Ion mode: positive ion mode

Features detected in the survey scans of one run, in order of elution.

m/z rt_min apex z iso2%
111.520 11.37 3.2e1 - -
336.264 11.37 2.6e1 - -
114.969 11.37 9.1e0 - -
154.998 11.38 1.5e1 - -
101.068 11.39 1.1e1 - -
117.958 11.39 9.6e0 - -
243.883 11.39 9.1e0 - -
452.245 11.41 3.3e1 - -
128.951 11.41 2.6e1 - -
619.265 11.41 1.4e1 - -
102.010 11.41 8.6e0 - -
137.963 11.41 7.1e0 - -
141.958 11.42 4.1e1 - -
633.202 11.42 3.5e1 - -
634.195 11.42 1.5e1 - -
635.200 11.43 4.4e1 - -
186.958 11.43 3.3e1 - -
596.306 11.43 1.9e1 - -
145.959 11.43 1.2e1 - -
112.957 11.43 1.0e1 - -
561.257 11.44 4.3e1 - -
102.128 11.44 5.5e0 - -
633.191 11.45 3.6e1 - -
143.959 11.45 2.2e1 - -
128.955 11.46 2.5e1 - -
596.319 11.47 1.5e1 - -
100.013 11.47 1.1e1 - -
130.969 11.48 2.9e1 - -
413.214 11.48 8.1e0 - -
507.275 11.48 2.2e1 - -
533.348 11.48 1.6e1 - -
538.308 11.49 3.6e1 - -
560.372 11.49 2.9e1 - -
263.239 11.49 6.0e0 - -
546.365 11.50 2.7e1 - -
243.214 11.50 1.6e1 - -
262.227 11.50 8.1e0 - -
143.962 11.51 2.3e1 - -
158.001 11.51 1.9e1 - -
140.996 11.51 1.8e1 - -
515.314 11.51 1.4e1 - -
110.517 11.51 7.1e0 - -
115.966 11.52 2.7e1 - -
169.981 11.52 1.3e1 - -
469.117 11.52 9.1e0 - -
130.008 11.52 7.8e0 - -
597.305 11.53 3.0e1 - -
527.235 11.53 1.7e1 - -
524.297 11.53 8.1e0 - -
261.222 11.54 3.3e1 - -
241.891 11.54 1.8e1 - -
100.010 11.54 1.1e1 - -
130.012 11.56 1.5e1 - -
101.072 11.56 1.3e1 - -
113.015 11.57 1.5e1 - -
143.959 11.58 2.2e1 - -
480.290 11.59 2.1e1 - -
559.174 11.59 1.8e1 - -
651.228 11.59 9.1e0 - -
334.248 11.59 2.8e1 - -
561.374 11.59 8.1e0 - -
115.969 11.60 1.9e1 - -
259.206 11.60 1.6e1 - -
111.979 11.60 1.4e1 - -
117.959 11.60 1.2e1 - -
279.229 11.60 1.2e1 - -
568.225 11.60 1.1e1 - -
137.963 11.61 8.5e0 - -
452.239 11.62 2.1e1 - -
281.089 11.62 1.4e1 - -
100.012 11.62 1.2e1 - -
527.233 11.63 2.8e1 - -
507.274 11.63 2.6e1 - -
128.949 11.63 2.5e1 - -
558.169 11.63 2.1e1 - -
546.364 11.64 1.4e1 - -
112.959 11.64 1.4e1 - -
101.508 11.64 7.1e0 - -
571.233 11.64 1.2e1 - -
309.211 11.65 1.1e1 - -
178.993 11.66 6.2e0 - -
184.986 11.67 3.5e1 - -
158.001 11.68 2.3e1 - -
568.237 11.69 2.3e1 - -
213.893 11.69 5.4e0 - -
182.972 11.70 2.9e1 - -
610.247 11.70 7.1e0 - -
101.073 11.70 1.9e1 - -
169.979 11.70 1.5e1 - -
532.347 11.71 4.2e1 - -
261.225 11.71 4.1e1 - -
355.275 11.71 1.4e1 - -
354.276 11.72 4.4e1 - -
532.339 11.72 3.3e1 - -
490.259 11.72 1.2e1 - -
1103.080 11.72 6.1e0 - -
471.247 11.73 1.8e1 - -
637.212 11.73 1.5e1 - -
138.975 11.73 1.2e1 - -
153.984 11.73 1.1e1 - -
479.301 11.73 7.1e0 - -
114.021 11.73 6.1e0 - -
569.230 11.74 2.0e1 - -
102.014 11.74 8.0e0 - -
128.953 11.75 3.1e1 - -
165.986 11.75 1.6e1 - -
112.518 11.76 2.6e1 - -
113.014 11.76 1.8e1 - -
186.964 11.77 3.9e1 - -
117.960 11.77 1.1e1 - -
112.963 11.78 1.2e1 - -
258.878 11.78 8.0e0 - -
165.988 11.79 1.9e1 - -
110.018 11.80 4.0e1 - -
130.010 11.80 1.9e1 - -
115.970 11.80 1.8e1 - -
156.995 11.80 1.2e1 - -
169.983 11.80 1.2e1 - -
454.293 11.81 9.1e0 - -
598.308 11.81 8.1e0 - -
616.448 11.81 8.1e0 - -
704.509 11.82 7.1e0 - -
139.989 11.83 4.5e1 - -
128.949 11.83 2.1e1 - -
100.013 11.83 1.1e1 - -
619.297 11.83 6.7e0 - -
156.987 11.84 1.5e1 - -
126.965 11.84 7.1e0 - -
130.006 11.86 1.2e1 - -
1102.789 11.86 7.1e0 - -
114.970 11.86 6.3e0 - -
137.965 11.86 1.5e1 - -
1102.559 11.86 7.1e0 - -
184.988 11.87 3.9e1 - -
280.237 11.87 1.8e1 - -
112.521 11.87 1.8e1 - -
145.950 11.87 1.7e1 - -
138.981 11.87 1.0e1 - -
497.340 11.87 1.0e1 - -
125.967 11.88 8.1e0 - -
183.968 11.88 7.0e0 - -
128.953 11.89 2.9e1 - -
523.278 11.90 1.7e1 - -
159.970 11.90 1.0e1 - -
140.999 11.91 2.0e1 - -
182.969 11.92 3.2e1 - -
113.018 11.93 2.4e1 - -
144.981 11.93 7.1e0 - -
577.395 11.93 5.1e0 - -
484.380 11.94 3.8e1 - -
101.072 11.94 1.3e1 - -
284.907 11.94 1.1e1 - -
440.359 11.95 4.4e1 - -
158.005 11.95 2.2e1 - -
113.016 11.95 2.0e1 - -
145.960 11.95 1.2e1 - -
110.519 11.95 8.1e0 - -
169.976 11.96 1.0e1 - -
101.009 11.96 6.1e0 - -
137.968 11.97 1.0e1 - -
159.974 11.97 9.0e0 - -
440.359 11.97 4.4e1 - -
140.992 11.97 2.3e1 - -
100.013 11.97 1.5e1 - -
313.917 11.97 1.2e1 - -
621.410 11.97 6.1e0 - -
130.007 11.98 1.2e1 - -
660.475 11.98 9.1e0 - -
336.290 11.99 3.6e1 - -
396.335 11.99 3.3e1 - -
433.226 11.99 1.3e1 - -
156.988 12.00 1.0e1 - -
101.505 12.00 9.1e0 - -
379.305 12.02 4.6e1 - -
410.349 12.02 2.8e1 1 -
145.962 12.02 1.4e1 - -
182.967 12.02 3.2e1 - -
241.884 12.02 2.0e1 - -
137.963 12.02 6.9e0 - -
113.964 12.04 4.7e1 - -
186.962 12.04 3.3e1 - -
138.975 12.04 7.7e0 - -
484.380 12.05 3.5e1 - -
381.349 12.05 9.1e0 - -
112.521 12.06 1.8e1 - -
529.408 12.06 1.4e1 - -
101.509 12.06 1.0e1 - -
114.015 12.06 7.1e0 - -
154.999 12.07 1.6e1 - -
485.381 12.08 1.5e1 - -
459.323 12.08 1.3e1 - -
305.266 12.08 1.2e1 - -
167.984 12.08 7.1e0 - -
366.327 12.08 2.9e1 - -
282.909 12.08 7.1e0 - -
110.522 12.08 6.1e0 - -
498.369 12.09 4.1e1 - -
572.434 12.09 2.1e1 - -
241.891 12.09 1.7e1 - -
130.005 12.09 8.7e0 - -
